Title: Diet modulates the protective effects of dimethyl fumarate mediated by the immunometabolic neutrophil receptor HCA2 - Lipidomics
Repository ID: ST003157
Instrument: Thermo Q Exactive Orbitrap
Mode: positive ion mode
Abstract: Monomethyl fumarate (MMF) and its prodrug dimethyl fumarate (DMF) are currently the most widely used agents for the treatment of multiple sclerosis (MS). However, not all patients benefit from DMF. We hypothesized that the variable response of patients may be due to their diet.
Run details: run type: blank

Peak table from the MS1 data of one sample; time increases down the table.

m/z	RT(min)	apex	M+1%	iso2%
407.008	0.76	2.1e4	-	-
407.044	0.76	2.1e4	-	-
780.439	1.25	1.9e5	-	-
489.311	1.25	1.0e5	-	-
401.259	1.25	6.7e4	-	-
384.233	1.25	3.9e4	-	-
354.224	1.28	2.3e5	19	-
365.102	1.28	2.1e5	-	-
828.510	1.28	2.0e5	46	-
613.336	1.28	1.9e5	-	-
343.043	1.28	1.8e5	-	-
680.402	1.28	1.8e5	31	-
812.479	1.28	1.8e5	-	-
724.427	1.28	1.7e5	-	-
284.183	1.28	1.7e5	-	-
800.407	1.28	1.7e5	-	-
782.436	1.28	1.6e5	-	-
591.355	1.28	1.4e5	-	-
872.536	1.28	1.4e5	-	-
392.746	1.28	1.3e5	51	-
679.407	1.28	1.2e5	-	-
900.530	1.28	1.1e5	-	-
916.561	1.28	9.6e4	-	-
679.506	1.28	9.5e4	-	-
533.337	1.28	9.5e4	-	-
325.225	1.28	9.2e4	-	-
856.505	1.28	9.1e4	-	-
445.285	1.28	8.5e4	-	-
485.355	1.28	7.9e4	-	-
511.324	1.28	7.6e4	-	-
423.180	1.28	6.2e4	-	-
283.173	1.28	6.2e4	-	-
370.256	1.28	6.1e4	-	-
418.261	1.28	4.0e4	-	-
629.310	1.30	2.5e5	-	-
321.129	1.30	2.2e5	-	-
635.380	1.30	2.1e5	42	-
547.329	1.30	1.6e5	43	-
768.452	1.30	1.3e5	-	-
673.336	1.30	1.2e5	-	-
467.298	1.30	1.1e5	-	-
592.351	1.30	1.0e5	-	-
275.108	1.30	8.5e4	-	-
511.082	1.30	8.3e4	-	-
423.272	1.30	8.2e4	-	-
490.282	1.30	8.2e4	-	-
550.339	1.30	7.3e4	-	-
412.207	1.30	7.2e4	-	-
594.365	1.30	7.0e4	-	-
328.246	1.30	6.5e4	-	-
495.087	1.30	5.1e4	-	-
453.340	1.32	1.0e5	-	-
506.313	1.32	8.2e4	-	-
462.287	1.32	6.2e4	-	-
490.316	1.32	4.9e4	-	-
266.209	1.32	3.7e4	-	-
313.189	1.38	1.0e5	-	-
307.152	1.41	2.5e5	19	-
549.082	1.41	6.9e4	-	-
273.165	1.41	6.0e4	-	-
296.181	1.41	4.4e4	-	-
329.133	1.41	4.0e4	-	-
544.243	1.41	3.6e4	-	-
565.094	1.41	3.6e4	-	-
280.262	1.41	3.0e4	-	-
393.113	1.41	2.8e4	-	-
293.055	1.41	2.7e4	-	-
269.134	1.41	2.5e4	-	-
291.120	1.41	2.3e4	-	-
305.136	1.41	2.1e4	-	-
263.100	1.43	5.1e4	-	-
551.078	1.43	5.0e4	-	-
563.098	1.43	3.5e4	-	-
288.096	1.43	2.9e4	-	-
330.142	1.43	2.9e4	-	-
614.241	1.43	2.9e4	-	-
289.142	1.43	2.7e4	-	-
299.109	1.43	2.5e4	-	-
443.230	1.43	2.4e4	31	-
266.171	1.45	7.0e4	-	-
270.241	1.45	6.1e4	-	-
305.111	1.45	2.2e4	-	-
282.202	1.48	9.1e4	16	-
315.053	1.48	8.5e4	18	67
343.113	1.48	7.0e4	16	-
619.197	1.48	5.8e4	33	-
327.030	1.48	2.9e4	-	-
329.028	1.48	2.7e4	-	-
442.168	1.48	2.6e4	-	-
284.257	1.50	5.6e4	20	-
314.148	1.50	5.4e4	16	33
275.090	1.50	4.8e4	15	-
254.246	1.50	3.9e4	-	-
278.171	1.50	3.3e4	-	-
396.160	1.50	3.1e4	-	-
739.229	1.50	3.1e4	45	-
610.254	1.50	2.9e4	-	-
447.124	1.50	2.9e4	-	-
281.100	1.50	2.6e4	-	-
295.087	1.50	2.3e4	-	-
